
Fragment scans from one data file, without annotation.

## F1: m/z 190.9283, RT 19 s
M/Z:
111.0087, 102.9488, 146.9385, 87.0085, 103.9202, 85.0293
rel. int.:
100, 85, 51, 30, 20, 19

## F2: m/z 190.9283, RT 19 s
M/Z:
111.0087, 102.9487, 146.9385, 87.0085
rel. int.:
100, 89, 47, 31

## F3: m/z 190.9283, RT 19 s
M/Z:
102.9488, 146.9386, 103.9202
rel. int.:
100, 58, 23

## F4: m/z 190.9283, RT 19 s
M/Z:
102.9488, 146.9386
rel. int.:
100, 61

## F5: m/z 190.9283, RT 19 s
M/Z:
102.9488, 146.9385
rel. int.:
100, 63

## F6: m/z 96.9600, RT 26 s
M/Z:
96.9599, 89.0242
rel. int.:
100, 18

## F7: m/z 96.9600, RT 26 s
M/Z:
96.9602, 79.9572, 78.9588
rel. int.:
100, 5, 4

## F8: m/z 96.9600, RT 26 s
M/Z:
96.9601, 78.9588
rel. int.:
100, 17

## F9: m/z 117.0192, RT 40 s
M/Z:
117.0191
rel. int.:
100

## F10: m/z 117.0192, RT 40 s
M/Z:
73.0293, 117.0192, 99.0087
rel. int.:
100, 21, 10

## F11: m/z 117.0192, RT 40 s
M/Z:
73.0292, 117.0193, 99.9256
rel. int.:
100, 20, 11

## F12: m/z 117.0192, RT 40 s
M/Z:
73.0292
rel. int.:
100

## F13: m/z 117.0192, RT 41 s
M/Z:
73.0292, 117.0194, 99.0087
rel. int.:
100, 21, 10

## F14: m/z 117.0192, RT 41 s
M/Z:
73.0292, 117.0193, 99.9258
rel. int.:
100, 21, 14

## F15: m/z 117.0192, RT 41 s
M/Z:
73.0293, 99.9258
rel. int.:
100, 22

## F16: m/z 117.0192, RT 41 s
M/Z:
73.0292, 117.0193, 99.0087
rel. int.:
100, 20, 9

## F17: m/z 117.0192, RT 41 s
M/Z:
73.0293, 117.0193, 99.9257
rel. int.:
100, 20, 15

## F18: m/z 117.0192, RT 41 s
M/Z:
73.0292, 99.9257, 117.0193
rel. int.:
100, 22, 19

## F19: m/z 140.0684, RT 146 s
M/Z:
125.9864, 113.9638, 102.0340, 110.0202, 84.9598, 140.0684, 111.0203, 130.9666, 97.9915, 122.0194
rel. int.:
100, 81, 69, 60, 47, 33, 22, 21, 20, 19

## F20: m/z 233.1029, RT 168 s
M/Z:
233.1029
rel. int.:
100

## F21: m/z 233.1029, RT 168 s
M/Z:
83.0501, 233.1032, 127.0400, 145.0506, 81.0343
rel. int.:
100, 13, 10, 8, 8

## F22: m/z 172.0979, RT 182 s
M/Z:
130.0874, 172.0979
rel. int.:
100, 24

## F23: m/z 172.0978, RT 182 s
M/Z:
130.0875, 172.0980
rel. int.:
100, 26

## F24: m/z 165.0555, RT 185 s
M/Z:
147.0452, 165.0557, 119.0502, 136.9325, 72.9928
rel. int.:
100, 40, 20, 19, 18

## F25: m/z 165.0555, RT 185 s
M/Z:
147.0453, 136.9325, 165.0557
rel. int.:
100, 72, 46

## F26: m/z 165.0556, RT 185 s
M/Z:
147.0452, 165.0556, 119.0501, 72.9928, 136.9323
rel. int.:
100, 41, 22, 18, 12

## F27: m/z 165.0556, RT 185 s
M/Z:
147.0451, 165.0556, 136.9324
rel. int.:
100, 45, 40

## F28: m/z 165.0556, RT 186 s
M/Z:
147.0451, 165.0556, 136.9323, 119.0501, 72.9928
rel. int.:
100, 46, 20, 20, 18

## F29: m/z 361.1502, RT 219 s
M/Z:
361.1502
rel. int.:
100

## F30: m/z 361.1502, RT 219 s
M/Z:
361.1503, 83.0500, 233.1026, 145.0503, 81.0343, 127.0398, 101.0606
rel. int.:
100, 56, 26, 15, 6, 6, 5

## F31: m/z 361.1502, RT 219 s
M/Z:
361.1505, 83.0500, 233.1028
rel. int.:
100, 51, 25

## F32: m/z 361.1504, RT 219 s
M/Z:
361.1506, 83.0500, 233.1031, 145.0506, 127.0400, 81.0343, 101.0608
rel. int.:
100, 56, 25, 14, 5, 5, 4

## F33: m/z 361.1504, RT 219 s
M/Z:
361.1503, 83.0500
rel. int.:
100, 51

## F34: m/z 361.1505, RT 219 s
M/Z:
361.1506, 83.0502, 233.1031, 145.0507, 127.0401, 81.0345, 101.0609
rel. int.:
100, 56, 26, 15, 6, 5, 5

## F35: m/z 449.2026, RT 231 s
M/Z:
449.2025
rel. int.:
100

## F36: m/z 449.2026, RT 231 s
M/Z:
83.0500, 449.2027, 233.1027, 81.0343, 127.0399
rel. int.:
100, 81, 50, 11, 9

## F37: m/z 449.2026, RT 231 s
M/Z:
83.0501, 449.2027, 233.1030
rel. int.:
100, 98, 55

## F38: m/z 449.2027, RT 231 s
M/Z:
83.0501, 449.2029, 233.1028, 81.0344, 127.0399, 145.0503
rel. int.:
100, 86, 49, 12, 10, 4

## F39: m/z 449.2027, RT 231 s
M/Z:
83.0501, 449.2029, 233.1031
rel. int.:
100, 99, 59

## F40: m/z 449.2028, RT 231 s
M/Z:
83.0502, 449.2029, 233.1032, 81.0345, 127.0401
rel. int.:
100, 85, 52, 12, 10

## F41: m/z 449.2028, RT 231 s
M/Z:
449.2031, 83.0501, 233.1032
rel. int.:
100, 89, 49

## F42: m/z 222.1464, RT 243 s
M/Z:
102.0339, 110.0201, 167.0128, 125.9862, 154.9902, 111.0391, 113.9637, 145.0353, 97.9914, 222.1464
rel. int.:
100, 36, 33, 25, 18, 15, 12, 11, 9, 9

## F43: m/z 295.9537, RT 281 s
M/Z:
227.9667, 78.9186
rel. int.:
100, 40

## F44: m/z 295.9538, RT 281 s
M/Z:
227.9666, 229.9643, 295.9538, 230.9674, 228.9696
rel. int.:
100, 98, 23, 9, 9

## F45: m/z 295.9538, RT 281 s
M/Z:
227.9668, 78.9186
rel. int.:
100, 44

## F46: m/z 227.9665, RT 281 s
M/Z:
78.9187, 227.9666, 183.9766
rel. int.:
100, 39, 6

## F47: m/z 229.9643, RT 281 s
M/Z:
80.9166, 229.9646, 185.9748
rel. int.:
100, 39, 6

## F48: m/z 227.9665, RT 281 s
M/Z:
78.9186, 227.9667, 183.9767
rel. int.:
100, 36, 6

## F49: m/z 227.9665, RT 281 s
M/Z:
78.9187, 227.9666
rel. int.:
100, 37

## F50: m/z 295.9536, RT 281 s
M/Z:
227.9667, 78.9186, 295.9539
rel. int.:
100, 43, 6

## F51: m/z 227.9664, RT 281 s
M/Z:
78.9185, 227.9663, 183.9762
rel. int.:
100, 36, 5

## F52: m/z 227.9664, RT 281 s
M/Z:
78.9186, 227.9667, 183.9766
rel. int.:
100, 48, 7

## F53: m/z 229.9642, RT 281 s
M/Z:
80.9166, 229.9645
rel. int.:
100, 38

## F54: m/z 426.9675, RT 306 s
M/Z:
426.9677, 80.9651, 406.9615, 79.9572, 386.9554
rel. int.:
100, 29, 17, 14, 3

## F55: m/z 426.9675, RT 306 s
M/Z:
426.9679, 80.9650, 406.9615, 79.9571, 386.9549
rel. int.:
100, 26, 16, 12, 2

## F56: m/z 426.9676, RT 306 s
M/Z:
426.9681, 80.9650, 406.9619, 79.9572, 386.9560
rel. int.:
100, 25, 15, 12, 2

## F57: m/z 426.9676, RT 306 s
M/Z:
426.9677, 80.9651, 406.9616, 79.9573
rel. int.:
100, 29, 17, 14

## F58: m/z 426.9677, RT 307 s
M/Z:
426.9678
rel. int.:
100

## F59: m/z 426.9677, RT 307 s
M/Z:
426.9680, 80.9650, 406.9618, 79.9571, 386.9558
rel. int.:
100, 24, 15, 11, 2

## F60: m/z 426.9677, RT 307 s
M/Z:
426.9680, 80.9650, 406.9617, 79.9572, 386.9552
rel. int.:
100, 30, 17, 14, 3

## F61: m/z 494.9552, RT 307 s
M/Z:
494.9553
rel. int.:
100

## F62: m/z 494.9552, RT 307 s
M/Z:
426.9680, 80.9650, 494.9554, 406.9620
rel. int.:
100, 19, 18, 16

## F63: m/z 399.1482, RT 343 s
M/Z:
399.1482, 377.1663, 378.1696
rel. int.:
100, 43, 11

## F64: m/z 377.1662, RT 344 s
M/Z:
377.1664
rel. int.:
100

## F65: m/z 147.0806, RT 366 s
M/Z:
119.0856, 147.0805, 91.0542, 137.0962, 117.0699, 124.0149
rel. int.:
100, 77, 15, 9, 5, 5

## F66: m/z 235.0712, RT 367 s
M/Z:
147.0805, 217.0414, 119.0856, 218.0491
rel. int.:
100, 38, 9, 5

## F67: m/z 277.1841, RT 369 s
M/Z:
277.1840
rel. int.:
100

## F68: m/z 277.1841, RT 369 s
M/Z:
277.1844, 79.9571
rel. int.:
100, 17

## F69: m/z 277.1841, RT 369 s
M/Z:
277.1840, 79.9570
rel. int.:
100, 10

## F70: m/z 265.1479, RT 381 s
M/Z:
265.1481, 96.9601
rel. int.:
100, 16

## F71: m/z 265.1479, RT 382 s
M/Z:
265.1479, 96.9601
rel. int.:
100, 24

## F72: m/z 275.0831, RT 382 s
M/Z:
257.0726, 275.0831, 193.1013, 133.0648, 115.0542, 219.0570, 117.0699
rel. int.:
100, 54, 18, 11, 10, 5, 5

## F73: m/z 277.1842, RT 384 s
M/Z:
112.9856, 146.9660, 174.9562, 116.9285, 115.9207, 129.9757, 265.1479, 277.1842, 248.9605, 242.9435
rel. int.:
100, 58, 47, 35, 26, 20, 18, 14, 13, 11

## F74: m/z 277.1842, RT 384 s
M/Z:
277.1842
rel. int.:
100

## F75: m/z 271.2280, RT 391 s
M/Z:
112.9856, 146.9659, 116.9285, 174.9561, 115.9207, 129.9757, 248.9605, 242.9435, 191.9463, 180.9731
rel. int.:
100, 65, 49, 46, 39, 20, 14, 10, 10, 9

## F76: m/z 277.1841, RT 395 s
M/Z:
112.9856, 146.9658, 116.9285, 115.9206, 174.9558, 129.9756, 277.1841, 248.9603, 242.9432, 191.9460
rel. int.:
100, 64, 55, 45, 44, 20, 15, 14, 10, 9

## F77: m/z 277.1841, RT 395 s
M/Z:
277.1845, 79.9572
rel. int.:
100, 13

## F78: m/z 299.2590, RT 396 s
M/Z:
112.9857, 146.9660, 116.9285, 115.9207, 174.9562, 129.9758, 248.9606, 242.9436, 144.9235, 180.9732
rel. int.:
100, 60, 58, 49, 43, 19, 14, 10, 9, 9

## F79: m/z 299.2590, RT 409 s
M/Z:
299.2591
rel. int.:
100

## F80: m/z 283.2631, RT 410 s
M/Z:
102.0340, 110.0202, 111.0203, 154.9903, 167.0129, 112.0179, 182.9853, 111.0391, 139.9880, 113.9637
rel. int.:
100, 92, 41, 34, 23, 16, 13, 12, 12, 9

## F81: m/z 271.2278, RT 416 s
M/Z:
116.9284, 112.9856, 115.9206, 146.9657, 174.9558, 144.9232, 129.9756, 99.9257, 248.9602, 117.9285
rel. int.:
100, 98, 94, 55, 29, 19, 18, 14, 13, 12

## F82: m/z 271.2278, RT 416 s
M/Z:
271.2278, 59.0135
rel. int.:
100, 63

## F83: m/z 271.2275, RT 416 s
M/Z:
271.2278, 59.0134
rel. int.:
100, 67

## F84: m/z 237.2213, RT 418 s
M/Z:
237.2214, 219.2109, 83.0855, 69.0700, 81.0700, 135.1169, 95.0856, 97.1013
rel. int.:
100, 45, 26, 25, 22, 22, 21, 20

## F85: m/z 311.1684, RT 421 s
M/Z:
311.1683
rel. int.:
100

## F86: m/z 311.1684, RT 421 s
M/Z:
311.1689, 174.9561, 183.0118
rel. int.:
100, 7, 2

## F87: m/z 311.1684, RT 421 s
M/Z:
311.1686, 174.9559
rel. int.:
100, 13

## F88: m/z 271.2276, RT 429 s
M/Z:
271.2274
rel. int.:
100

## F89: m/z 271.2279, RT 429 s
M/Z:
271.2282, 225.2226
rel. int.:
100, 29

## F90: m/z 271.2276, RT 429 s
M/Z:
271.2275, 225.2220
rel. int.:
100, 25

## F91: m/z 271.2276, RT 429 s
M/Z:
271.2279, 225.2224
rel. int.:
100, 30

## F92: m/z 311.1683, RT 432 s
M/Z:
311.1684
rel. int.:
100

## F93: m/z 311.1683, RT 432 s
M/Z:
311.1686, 174.9561
rel. int.:
100, 6

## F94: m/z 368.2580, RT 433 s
M/Z:
368.2582, 178.0862, 190.0862, 81.0699, 162.0550, 232.1333, 150.0551, 69.0699, 218.1175
rel. int.:
100, 16, 15, 12, 11, 10, 8, 8, 8

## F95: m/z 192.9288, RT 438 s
M/Z:
90.9335
rel. int.:
100

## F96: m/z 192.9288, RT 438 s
M/Z:
90.9334
rel. int.:
100

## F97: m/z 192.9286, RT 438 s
M/Z:
90.9334
rel. int.:
100

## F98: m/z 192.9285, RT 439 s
M/Z:
116.9284, 115.9206, 112.9856, 146.9657, 144.9232, 99.9257, 117.9285, 129.9756, 100.9335, 174.9558
rel. int.:
100, 95, 58, 25, 19, 16, 11, 10, 7, 7

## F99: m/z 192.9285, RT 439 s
M/Z:
90.9333
rel. int.:
100

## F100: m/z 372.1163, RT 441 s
M/Z:
372.1167, 118.8998, 99.9259, 336.1399, 135.9025, 115.9208, 116.9286, 134.8947
rel. int.:
100, 15, 15, 10, 8, 5, 4, 2
